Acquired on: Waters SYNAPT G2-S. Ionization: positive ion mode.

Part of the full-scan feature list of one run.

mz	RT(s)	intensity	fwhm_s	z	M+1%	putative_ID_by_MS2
171.1492	38	3.9e3	20	-	-
118.0862	42	9.5e4	13	1	6
144.1019	42	2.5e4	17	1	11
130.0499	42	1.2e4	17	-	-
292.1019	42	1.1e4	20	-	-
158.1175	42	9.6e3	20	-	-
145.0496	42	7.4e3	17	-	-
149.0260	42	6.0e3	20	-	-
274.0909	42	5.0e3	20	-	-
127.0387	42	4.3e3	37	-	-
234.1335	42	3.8e3	29	-	-
232.1171	42	3.2e3	22	-	-
364.1225	42	3.0e3	13	-	-
251.2226	42	2.7e3	20	-	-
154.1337	42	2.1e3	13	-	-
203.0524	46	7.1e4	17	1	6
217.1044	46	6.4e4	17	-	-
512.1010	46	3.4e3	12	-	-
166.0851	46	2.8e3	25	-	-
294.0029	51	1.1e4	13	-	-
558.0873	51	7.0e3	17	-	-
275.9923	51	6.9e3	17	-	-
456.0550	51	5.7e3	20	-	-
191.0386	51	3.9e3	17	-	-
344.0312	51	2.1e3	13	-	-
272.0645	54	7.5e3	17	-	-
396.0339	54	6.2e3	20	-	-
353.0917	54	4.9e3	17	-	-
123.0556	59	7.5e5	15	1	6
153.0407	59	1.1e5	15	1	6
262.1283	59	5.6e4	15	-	-
136.0142	59	2.3e4	15	-	-
136.0757	59	2.2e4	12	-	-
110.0349	59	1.9e4	20	-	-
267.0585	59	1.8e4	12	-	-
119.0492	59	1.5e4	20	-	-
165.0546	59	1.4e4	20	-	-
216.1229	59	1.1e4	15	-	-
147.0441	59	1.0e4	20	-	-
363.0896	59	9.7e3	20	-	-
314.0843	59	7.8e3	12	-	-
276.1008	59	7.7e3	17	-	-
113.0347	59	6.6e3	15	-	-
525.1414	59	6.1e3	24	-	-
613.1572	59	5.7e3	15	-	-
106.0286	59	5.3e3	24	-	-
307.0827	59	5.0e3	24	-	-
201.0365	59	4.4e3	12	-	-
238.0711	59	3.3e3	29	-	-
302.1210	59	3.3e3	20	-	-
509.1469	59	2.3e3	15	-	-
128.9861	59	2.3e3	15	-	-
137.0458	66	3.6e5	20	-	-
291.0698	66	4.2e4	15	1	11
159.0278	66	1.5e4	20	-	-
119.0352	66	9.6e3	24	-	-
152.0566	66	7.4e3	15	-	-
307.0435	66	4.0e3	15	-	-
140.0685	66	2.4e3	72	1	8
220.9978	66	2.1e3	20	-	-
217.0678	71	3.3e3	37	-	-
268.1042	71	2.6e3	16	-	-
176.0660	74	2.3e3	20	-	-
276.1438	79	9.3e4	20	1	13
230.1384	79	1.4e4	20	1	12
294.1545	79	6.4e3	20	1	16
316.1366	79	5.4e3	25	1	14
132.1019	79	4.2e3	25	-	-
307.0649	79	3.6e3	16	-	-
258.1334	83	2.5e4	20	1	15
438.1965	83	4.4e3	20	1	16
192.1019	91	3.9e3	20	1	10	C11H14NO2+
268.9102	91	2.9e3	52	-	-
173.0784	94	1.1e4	25	1	8
120.0810	107	2.1e5	12	1	8
103.0544	107	2.4e4	12	1	9
166.0861	107	1.9e4	16	1	9	Phenylalanine, C9H11NO2 [M+H]+
136.0617	107	1.3e4	16	-	-
137.0459	107	6.0e3	16	-	-
550.1264	107	4.5e3	24	-	-
233.0992	107	4.4e3	16	-	-
149.0597	107	3.1e3	12	-	-
210.0497	107	2.2e3	12	-	-
217.1046	111	3.0e5	17	-	-
310.1281	111	5.9e4	13	-	-
242.0995	111	4.6e3	13	-	-
188.0706	116	7.4e4	15	-	-
146.0602	116	3.3e4	15	-	-
144.0806	116	1.1e4	15	-	-
118.0653	116	9.0e3	20	-	-
132.0805	116	2.4e3	20	-	-
261.1309	119	1.9e6	12	1	9
239.1486	119	2.1e4	25	1	12
229.1545	119	7.4e3	20	-	-
139.0516	119	5.5e3	15	-	-
116.0708	119	4.5e3	17	-	-
305.1571	123	1.7e6	12	1	11
283.1750	123	5.2e4	12	-	-
303.1414	123	2.8e3	29	-	-
225.1097	127	5.1e3	20	-	-
231.1197	127	4.0e3	13	-	-
259.1150	127	3.8e3	25	-	-
347.1674	127	2.4e3	13	-	-
229.0665	127	2.2e3	42	-	-
183.0778	131	2.1e4	17	-	-
133.0860	136	4.6e4	25	1	6
393.2095	139	3.9e6	21	-	-
177.1122	139	3.2e4	24	1	10
221.1381	139	8.6e3	24	1	10
265.1643	139	5.9e3	25	1	13
353.2166	139	3.1e3	12	-	-
309.1904	144	3.4e3	33	1	20
440.2427	148	8.4e3	20	-	-
215.1256	148	5.1e3	17	-	-
521.2553	151	3.2e3	15	-	-
282.1675	172	1.2e4	12	-	-
120.0809	172	3.0e3	20	-	-
239.0888	184	4.7e3	25	1	13
613.3403	204	5.4e4	12	1	28
318.1647	204	4.0e4	12	-	-
361.1399	204	2.3e3	15	-	-
592.3622	204	2.3e3	12	-	-
273.1673	212	6.1e3	16	-	-
340.1777	221	1.5e4	13	-	-
241.0676	221	3.8e3	16	-	-
179.0638	224	6.8e4	12	-	-
229.1411	224	2.8e3	28	1	11
185.1150	240	1.1e4	20	1	8
113.9638	240	6.8e3	356	-	-
362.1909	252	4.6e3	16	-	-
190.9332	257	2.9e3	294	-	-
233.1147	277	3.0e3	13	-	-
233.0781	285	9.7e3	15	-	-
229.1409	292	5.9e3	15	1	8
195.9121	297	5.1e3	299	-	-
167.9935	325	4.5e4	12	1	8
137.9876	328	5.8e3	311	1	10
406.2163	333	3.5e3	12	-	-
237.1094	336	3.0e3	13	-	-
331.2091	353	4.2e3	17	-	-
567.2986	353	3.7e3	17	2	64
589.3106	361	4.5e3	12	-	-
611.3239	365	6.5e3	13	-	-
828.5034	365	3.9e3	29	1	24
804.5019	365	2.2e3	29	-	-
462.2670	370	4.8e4	12	1	31
830.5147	370	3.5e3	29	1	43
815.5288	370	2.1e3	54	-	-
480.2775	374	1.1e5	12	-	-
703.5742	374	1.4e4	34	1	40
832.5320	374	8.5e3	34	1	54
251.1256	374	8.4e3	21	-	-
725.5549	374	3.0e3	29	1	43
816.5380	374	2.3e3	59	1	58
714.5089	377	2.4e3	21	1	33
797.5210	377	2.4e3	26	-	-
780.5512	382	3.8e4	33	1	43
804.5508	382	1.7e4	30	1	49
536.2648	382	1.1e4	17	-	-
738.5056	382	1.1e4	37	1	49
478.2616	382	1.0e4	14	-	-
756.5526	382	8.2e3	34	1	52
762.5042	382	7.4e3	37	1	52
478.3286	382	6.7e3	38	1	30
796.5211	382	4.3e3	38	1	25
778.5360	382	3.3e3	47	1	47
401.7386	382	3.1e3	33	-	-
798.5326	382	3.1e3	76	-	-
802.5327	382	2.9e3	38	1	40
732.5526	382	2.7e3	42	1	53
237.1098	382	2.5e3	67	-	-
818.5775	382	2.5e3	50	-	-
758.5687	386	1.3e5	37	1	43
764.5217	386	1.2e5	59	1	45	PE 38:6, C43H74NO8P [M+H]+
806.5684	386	8.7e4	30	1	47	PC 38:6, C46H80NO8P [M+H]+
782.5677	386	8.5e4	37	1	42
740.5216	386	4.6e4	59	1	42	PE 36:4, C41H74NO8P [M+H]+
808.5808	386	3.5e4	42	1	40
784.5818	386	3.5e4	38	1	40
496.2725	386	3.5e4	14	-	-
716.5218	386	2.9e4	105	1	45	PE 34:2, C39H74NO8P [M+H]+
828.5506	386	1.6e4	33	1	57
786.5044	386	9.7e3	59	1	50
830.5642	386	8.0e3	42	1	37
788.5189	386	7.6e3	59	1	39
315.1775	386	4.8e3	12	-	-
812.5118	386	3.0e3	50	1	62
844.5277	386	2.9e3	34	1	47
379.2561	386	2.8e3	26	-	-
731.6050	386	2.7e3	68	1	62
754.5378	386	2.5e3	105	1	54
319.1933	386	2.5e3	30	-	-
802.5421	386	2.3e3	42	1	50
820.5203	386	2.1e3	30	1	67
760.5829	391	7.0e4	77	1	39	PC 34:1, C42H82NO8P [M+H]+
766.5354	391	6.2e4	93	1	38
790.5366	391	3.5e4	122	1	48
623.5028	391	2.6e4	140	1	46
742.5358	391	2.2e4	115	1	41
832.5829	391	1.6e4	42	1	53
734.5684	391	6.5e3	89	1	42
649.5183	391	5.7e3	140	1	54
403.7531	391	2.9e3	68	2	60
506.3597	391	2.6e3	56	1	27
786.5996	394	6.9e4	119	1	43	PC 36:2, C44H84NO8P [M+H]+
792.5523	394	4.5e4	167	1	44	PE 40:6, C45H78NO8P [M+H]+
810.5990	394	4.2e4	106	1	46	PC 38:4, C46H84NO8P [M+H]+
834.5988	394	2.3e4	103	1	50
464.2824	399	4.1e4	26	1	25
462.2666	403	2.6e5	12	1	27
480.2770	403	9.5e4	12	-	-
498.2869	403	3.1e4	21	-	-
283.1147	403	7.7e3	25	-	-
413.2659	403	5.6e3	89	1	28
625.5178	407	2.4e4	197	1	43
575.5028	407	1.4e4	145	1	41
213.1460	412	1.9e4	14	-	-
261.1096	415	4.1e4	17	1	14
601.5166	415	1.3e4	172	1	41
375.2139	420	2.5e3	26	-	-
785.5172	420	2.4e3	54	-	-
140.0682	424	2.6e3	168	-	-
464.2824	429	3.8e4	25	-	-
391.2083	429	2.7e3	30	-	-
250.1775	433	9.4e3	12	-	-
167.9931	433	5.2e3	17	-	-
165.0698	433	3.0e3	25	-	-
473.3254	436	4.1e3	17	-	-
277.1405	436	3.1e3	21	-	-
247.1301	436	2.8e3	25	-	-
832.5219	441	2.9e3	77	-	-
240.2321	445	8.7e5	21	-	-
457.3314	445	2.7e3	35	-	-
305.1725	445	2.5e3	21	-	-
214.2529	450	1.8e5	17	-	-
288.2894	454	1.1e5	14	-	-
221.1151	454	4.6e3	26	-	-
405.2244	454	3.4e3	21	-	-
277.1781	454	2.6e3	17	-	-
565.3130	459	1.4e4	43	1	30
645.2970	459	3.1e3	35	1	37
815.5388	459	2.9e3	89	1	56
601.3339	459	2.4e3	35	-	-
320.1441	459	2.2e3	30	-	-
583.3239	462	3.6e4	35	1	30
623.3164	462	3.5e4	35	1	28
341.3049	462	2.8e4	35	1	23
341.2094	462	4.9e3	12	-	-
302.3055	462	4.5e3	25	-	-
814.5541	462	4.1e3	59	1	28
639.2874	462	3.9e3	35	1	36
389.1934	462	3.1e3	17	-	-
359.2190	462	2.9e3	38	-	-
118.0655	462	2.8e3	17	-	-
316.3210	466	2.0e4	17	-	-
228.2689	466	1.7e4	16	-	-
350.2539	466	1.5e4	25	1	30
221.1531	471	4.5e3	16	-	-
242.2843	475	5.1e4	17	-	-
345.1670	475	1.2e4	17	-	-
335.1826	475	2.1e3	38	-	-
268.2634	480	3.7e4	26	-	-
385.2352	480	1.3e4	14	-	-
361.2354	480	9.4e3	26	-	-
333.1668	480	4.9e3	12	-	-
349.1988	480	2.8e3	25	-	-
526.3128	480	2.5e3	38	-	-
768.5530	484	1.6e5	197	1	44
259.1670	484	1.3e4	21	-	-
337.2346	484	6.8e3	30	-	-
285.2212	484	6.6e3	17	-	-
597.4855	484	4.9e3	17	-	-
274.0917	484	4.5e3	21	-	-
307.1887	484	3.8e3	26	-	-
351.2143	484	3.0e3	14	-	-
302.2243	484	2.9e3	17	-	-
806.5057	484	2.5e3	77	1	51
347.1827	489	8.4e4	16	-	-
628.5374	489	1.7e4	197	-	-
331.1878	489	1.0e4	21	-	-
540.3061	489	9.3e3	30	-	-
267.2103	489	5.6e3	12	-	-
279.1949	489	4.7e3	33	-	-
293.1733	489	4.2e3	21	-	-
367.2454	489	4.2e3	21	-	-
293.2101	489	3.7e3	16	-	-
275.1625	489	3.6e3	16	-	-
613.5185	489	2.8e3	149	-	-
719.5404	489	2.5e3	107	-	-
471.2358	492	7.7e3	16	-	-
139.9879	492	7.4e3	146	-	-
286.3099	492	4.2e3	12	-	-
375.2140	492	3.9e3	34	-	-
814.5291	492	3.9e3	77	-	-
487.2101	492	3.4e3	16	-	-
141.9833	492	3.2e3	125	-	-
385.3324	492	2.9e3	115	-	-
369.2977	492	2.8e3	21	-	-
333.2038	492	2.4e3	46	-	-
494.3239	496	3.6e5	16	1	24
516.3057	496	4.7e4	16	-	-
385.2732	496	3.0e4	30	1	26
291.1950	496	7.4e3	12	-	-
277.1773	496	6.4e3	21	-	-
249.1841	496	4.3e3	21	-	-
315.1938	496	2.9e3	21	-	-
305.2093	496	2.7e3	30	-	-
542.3212	501	2.2e5	14	-	-
184.0733	501	1.5e5	17	1	5
566.3213	501	9.4e4	14	-	-
568.3381	501	5.8e4	14	1	30
361.2735	501	5.0e4	17	-	-
247.1689	501	2.9e3	16	-	-
337.2736	505	1.5e4	14	1	25
279.2314	505	7.6e3	18	-	-
319.2242	505	7.1e3	30	-	-
439.3415	505	2.8e3	39	-	-
599.5029	510	3.0e4	188	1	46
508.3390	510	1.7e4	14	-	-
546.2826	510	1.2e4	26	-	-
531.2364	510	8.6e3	12	-	-
571.2848	510	8.1e3	18	-	-
413.3230	510	5.1e3	12	-	-
100.9569	510	4.7e3	128	-	-
361.1986	510	3.8e3	47	-	-
321.2403	510	3.1e3	34	-	-
115.9641	510	3.0e3	158	-	-
124.9646	510	3.0e3	97	-	-
516.2663	510	2.6e3	18	-	-
317.2089	510	2.4e3	39	-	-
303.2313	513	5.7e4	18	-	-
546.3187	513	1.4e4	21	-	-
343.2241	513	1.0e4	30	-	-
285.2208	513	9.1e3	35	-	-
159.1165	513	2.5e3	25	-	-
806.4937	513	2.4e3	52	-	-
496.3411	519	8.0e6	16	-	-	LPC 16:0, C24H50NO7P [M+H]+
454.2927	519	4.3e5	16	-	-	C21H45NO7P+
478.3291	519	3.6e5	16	-	-
184.0733	519	1.5e5	16	1	6
313.2737	519	1.4e5	16	1	18
104.1071	519	1.1e5	25	-	-
459.2480	519	9.1e4	21	-	-
335.1252	519	2.9e4	13	-	-
282.2786	519	1.4e4	26	-	-
124.9998	519	7.6e3	21	-	-
497.1590	519	3.5e3	39	-	-
624.3502	519	3.0e3	21	-	-
530.3233	522	4.8e4	21	-	-
559.2884	522	9.7e3	21	-	-
301.2157	522	9.4e3	35	-	-
269.2258	522	7.6e3	30	-	-
575.2618	522	6.6e3	21	1	22
457.3495	522	5.8e3	21	-	-
722.4235	522	2.8e3	18	-	-
522.3552	526	4.0e6	16	1	28
480.3084	526	8.6e5	16	-	-	C23H47NO7P+
339.2892	526	1.3e5	16	-	-
636.3865	526	3.5e4	21	-	-
542.3119	526	5.8e3	13	-	-
748.4382	526	2.2e3	34	-	-
580.3607	531	1.6e5	18	-	-
651.5340	531	3.2e4	174	1	46
634.3708	531	1.4e4	30	-	-
690.3969	531	1.4e4	18	-	-
704.4125	531	1.1e4	18	-	-
620.3550	531	8.3e3	14	-	-
672.3859	531	5.8e3	21	-	-
592.3583	531	3.7e3	21	-	-
820.4588	531	3.3e3	34	-	-
848.5529	531	3.1e3	43	-	-
789.5452	531	2.6e3	69	-	-
361.2735	535	4.8e4	18	1	25
643.2848	535	3.7e4	21	-	-
718.4278	535	3.2e4	18	-	-
616.3580	535	2.0e4	21	-	-
648.3858	535	1.9e4	18	-	-
676.4171	535	1.5e4	23	-	-
652.4155	535	1.5e4	18	-	-
624.3864	535	1.5e4	30	1	31
619.2879	535	8.4e3	18	-	-
603.3140	535	8.0e3	21	-	-
662.4028	535	7.8e3	18	-	-
501.3755	535	5.6e3	18	-	-
720.4412	535	4.4e3	30	-	-
676.3801	535	3.7e3	18	-	-
716.4125	535	2.9e3	39	-	-
662.3674	535	2.4e3	18	-	-
836.5429	540	7.7e4	129	1	49	PS 40:6, C46H78NO10P [M+H]+
321.2398	540	2.9e4	25	-	-
564.3288	540	1.9e4	18	-	-
688.4157	540	1.9e4	14	-	-
638.4014	540	1.8e4	21	-	-
730.4272	540	1.4e4	21	-	-
744.4427	540	1.3e4	25	-	-
632.3911	540	1.2e4	21	-	-
282.2788	540	8.3e3	18	-	-
660.3851	540	7.2e3	14	-	-
647.3409	540	7.1e3	23	1	57
277.2156	540	5.2e3	13	-	-
